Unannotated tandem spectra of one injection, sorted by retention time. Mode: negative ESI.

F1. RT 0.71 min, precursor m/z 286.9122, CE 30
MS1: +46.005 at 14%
strong (>30%): 232.925
medium (5-30%): 56.054 160.608 227.482 278.212

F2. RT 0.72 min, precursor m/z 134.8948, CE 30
strong (>30%): 134.895
weak (<5%): 134.048 134.859 134.868 134.873 134.916 134.922 134.940 135.030

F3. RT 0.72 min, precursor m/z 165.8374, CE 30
strong (>30%): 165.838
medium (5-30%): 121.030
weak (<5%): 64.960 136.933

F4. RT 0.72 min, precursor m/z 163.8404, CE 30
strong (>30%): 163.841
weak (<5%): 42.067 43.205 45.875 56.840 160.476

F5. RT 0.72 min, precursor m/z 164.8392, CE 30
strong (>30%): 164.839
weak (<5%): 55.960 66.026 75.009 121.030 136.933

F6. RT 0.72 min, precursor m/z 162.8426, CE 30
strong (>30%): 162.842
weak (<5%): 47.067 108.873 156.900

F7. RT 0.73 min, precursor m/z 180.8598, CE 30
strong (>30%): 180.859
medium (5-30%): 179.860

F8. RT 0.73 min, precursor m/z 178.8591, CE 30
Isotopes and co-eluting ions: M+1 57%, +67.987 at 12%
strong (>30%): 178.859
weak (<5%): 43.053 66.022 161.048

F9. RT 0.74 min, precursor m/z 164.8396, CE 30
strong (>30%): 164.839
medium (5-30%): 121.029

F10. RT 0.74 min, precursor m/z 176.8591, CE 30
strong (>30%): 176.859
medium (5-30%): 137.171 156.944

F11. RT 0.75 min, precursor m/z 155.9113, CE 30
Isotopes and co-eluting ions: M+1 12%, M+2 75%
strong (>30%): 61.988 155.911
weak (<5%): 126.904

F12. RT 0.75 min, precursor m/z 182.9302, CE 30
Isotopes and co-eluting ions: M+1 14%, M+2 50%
strong (>30%): 61.988 182.930

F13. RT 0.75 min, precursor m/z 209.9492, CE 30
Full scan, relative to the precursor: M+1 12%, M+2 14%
strong (>30%): 61.988 209.949

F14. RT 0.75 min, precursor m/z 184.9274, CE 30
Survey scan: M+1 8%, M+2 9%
strong (>30%): 61.988 184.927
weak (<5%): 75.075

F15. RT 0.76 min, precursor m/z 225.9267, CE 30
strong (>30%): 61.988 225.927

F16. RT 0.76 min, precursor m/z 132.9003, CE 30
strong (>30%): 132.900
weak (<5%): 43.930 89.072 127.958

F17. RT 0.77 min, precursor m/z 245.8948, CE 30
strong (>30%): 61.988 198.905 199.902
medium (5-30%): 152.912 245.895
weak (<5%): 106.918

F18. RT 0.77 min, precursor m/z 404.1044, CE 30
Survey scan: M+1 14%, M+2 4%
strong (>30%): 61.988

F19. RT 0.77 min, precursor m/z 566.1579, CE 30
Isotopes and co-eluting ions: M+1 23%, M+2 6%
strong (>30%): 61.988

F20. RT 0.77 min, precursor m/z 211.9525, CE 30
strong (>30%): 61.988
weak (<5%): 63.993

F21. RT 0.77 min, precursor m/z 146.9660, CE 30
strong (>30%): 61.988
weak (<5%): 91.935 128.835 129.019

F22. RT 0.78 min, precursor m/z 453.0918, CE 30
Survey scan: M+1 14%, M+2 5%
strong (>30%): 110.976

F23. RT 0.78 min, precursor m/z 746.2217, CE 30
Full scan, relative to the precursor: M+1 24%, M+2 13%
strong (>30%): 97.702 100.540 108.535 230.526 561.546

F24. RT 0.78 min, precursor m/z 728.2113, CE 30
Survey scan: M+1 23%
strong (>30%): 82.009 94.088 183.106 279.275 394.684 398.959

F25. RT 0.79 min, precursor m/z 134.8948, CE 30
strong (>30%): 134.895
weak (<5%): 134.860 134.868 134.916 134.922 134.940

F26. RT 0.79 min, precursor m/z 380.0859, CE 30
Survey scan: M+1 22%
strong (>30%): 67.060 69.330 144.118 234.191

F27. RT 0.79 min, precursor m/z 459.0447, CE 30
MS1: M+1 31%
strong (>30%): 116.929
medium (5-30%): 62.093 86.967 126.082 182.830 236.834 246.193 314.305 321.236 380.773 403.874 412.071
weak (<5%): 67.921 72.026 74.942 75.994 86.006 94.858 101.102 104.063 128.983 157.867 160.063 164.909 236.806 238.159 249.933 266.137 287.136 294.053 320.008 331.178 358.344 366.430 444.344 454.184

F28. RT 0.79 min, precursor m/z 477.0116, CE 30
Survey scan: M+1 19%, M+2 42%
strong (>30%): 134.895
medium (5-30%): 50.771 58.545 82.101 108.321 119.553 121.937 143.697 146.752

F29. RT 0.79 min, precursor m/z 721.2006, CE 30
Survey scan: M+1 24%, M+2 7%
strong (>30%): 379.085
medium (5-30%): 146.940 193.123 195.777 448.029

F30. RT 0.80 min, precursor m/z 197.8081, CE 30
strong (>30%): 160.843 162.839 197.808
medium (5-30%): 61.989 79.039 163.162

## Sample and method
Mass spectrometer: Thermo Orbitrap Exploris 120
Method: negative ion mode
Treatment: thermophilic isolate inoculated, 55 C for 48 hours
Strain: isolate ER1
Group: thermophile
Material: sterilized milk culture
Run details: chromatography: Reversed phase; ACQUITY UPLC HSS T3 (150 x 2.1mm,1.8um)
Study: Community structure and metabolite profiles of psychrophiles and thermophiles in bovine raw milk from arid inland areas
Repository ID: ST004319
